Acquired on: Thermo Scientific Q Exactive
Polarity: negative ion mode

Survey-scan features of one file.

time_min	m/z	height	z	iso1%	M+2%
8.30	140.963	1.9e5	-	-	-
8.32	99.926	1.4e5	-	-	-
8.32	106.025	7.1e4	-	-	-
8.32	147.043	5.7e4	-	-	-
8.32	215.837	5.4e4	-	-	-
8.32	161.913	5.4e4	-	-	-
8.33	126.905	2.7e5	-	-	-
8.33	160.935	5.3e4	-	-	-
8.34	228.036	6.0e4	-	-	-
8.35	146.103	1.4e5	-	-	-
8.35	497.093	1.3e5	-	-	-
8.35	245.971	6.9e4	-	-	-
8.35	306.250	6.2e4	-	-	-
8.35	519.075	5.4e4	-	-	-
8.36	310.102	1.7e5	-	-	-
8.36	135.045	1.3e5	-	-	-
8.36	150.921	6.1e4	-	-	-
8.36	617.186	5.2e4	-	-	-
8.36	189.077	4.4e4	-	-	-
8.37	114.936	4.5e5	-	-	-
8.37	315.081	3.8e5	1	12	-
8.37	209.041	3.4e5	-	-	-
8.37	475.111	2.0e5	-	-	-
8.37	595.203	6.4e4	-	-	-
8.38	103.040	3.5e5	-	-	-
8.38	147.043	1.0e5	-	-	-
8.38	105.019	5.8e4	-	-	-
8.39	293.099	1.3e5	-	-	-
8.39	191.020	8.9e4	-	-	-
8.39	182.009	8.0e4	-	-	-
8.39	158.090	6.2e4	-	-	-
8.40	119.076	2.5e5	-	-	-
8.41	133.063	2.2e5	-	-	-
8.41	306.247	1.1e5	-	-	-
8.41	106.024	8.4e4	-	-	-
8.42	103.040	3.6e5	-	-	-
8.42	116.935	2.1e5	-	-	-
8.42	94.030	1.8e5	-	-	-
8.42	122.025	1.7e5	-	-	-
8.42	135.045	1.5e5	-	-	-
8.42	97.041	1.3e5	-	-	-
8.42	177.040	1.3e5	-	-	-
8.42	87.020	1.2e5	-	-	-
8.42	123.056	1.0e5	-	-	-
8.42	191.056	9.4e4	-	-	-
8.42	175.061	8.4e4	-	-	-
8.42	82.041	7.1e4	-	-	-
8.42	157.062	6.9e4	-	-	-
8.42	144.045	5.7e4	-	-	-
8.43	173.057	3.4e5	-	-	-
8.43	159.030	8.5e4	-	-	-
8.45	133.033	5.4e4	-	-	-
8.46	105.019	6.9e4	-	-	-
8.47	132.965	4.0e5	-	-	-
8.47	118.993	2.6e5	-	-	-
8.47	304.061	2.4e5	-	-	-
8.47	105.954	7.7e4	-	-	-
8.47	330.054	5.5e4	-	-	-
8.48	288.109	7.8e4	-	-	-
8.48	636.146	7.3e4	-	-	-
8.49	72.993	2.0e5	-	-	-
8.49	307.074	1.9e5	-	-	-
8.49	288.066	6.6e4	-	-	-
8.49	920.243	6.3e4	1	51	-
8.49	361.996	5.1e4	-	-	-
8.49	254.078	4.8e4	-	-	-
8.50	236.988	4.4e5	1	5	-
8.50	321.087	2.6e5	-	-	-
8.50	369.072	2.1e5	1	12	-
8.50	279.035	2.1e5	1	11	-
8.50	307.075	1.6e5	-	-	-
8.50	307.076	1.5e5	-	-	-
8.50	141.071	1.4e5	-	-	-
8.50	305.045	1.4e5	-	-	-
8.50	657.124	1.1e5	-	-	-
8.50	106.025	7.8e4	-	-	-
8.50	344.032	7.3e4	-	-	-
8.50	143.046	5.1e4	-	-	-
8.50	278.038	4.6e4	-	-	-
8.51	635.142	3.5e5	-	-	-
8.51	71.013	3.1e5	-	-	-
8.51	126.905	2.1e5	-	-	-
8.51	106.987	1.1e5	-	-	-
8.51	235.991	1.1e5	-	-	-
8.51	228.099	4.6e4	-	-	-
8.52	942.226	5.2e4	-	-	-
8.52	679.106	4.5e4	-	-	-
8.53	249.966	4.4e4	-	-	-
8.54	205.072	7.1e4	-	-	-
8.54	104.007	6.5e4	-	-	-
8.55	88.040	2.6e5	-	-	-
8.55	247.971	1.0e5	-	-	-
8.55	404.044	7.5e4	-	-	-
8.56	217.992	1.0e5	-	-	-
8.57	461.096	4.9e4	-	-	-
8.58	126.905	2.3e5	-	-	-
8.58	135.045	1.1e5	-	-	-
8.59	203.023	1.9e5	-	-	-
8.59	413.036	1.1e5	-	-	-
8.60	350.040	2.0e5	-	-	-
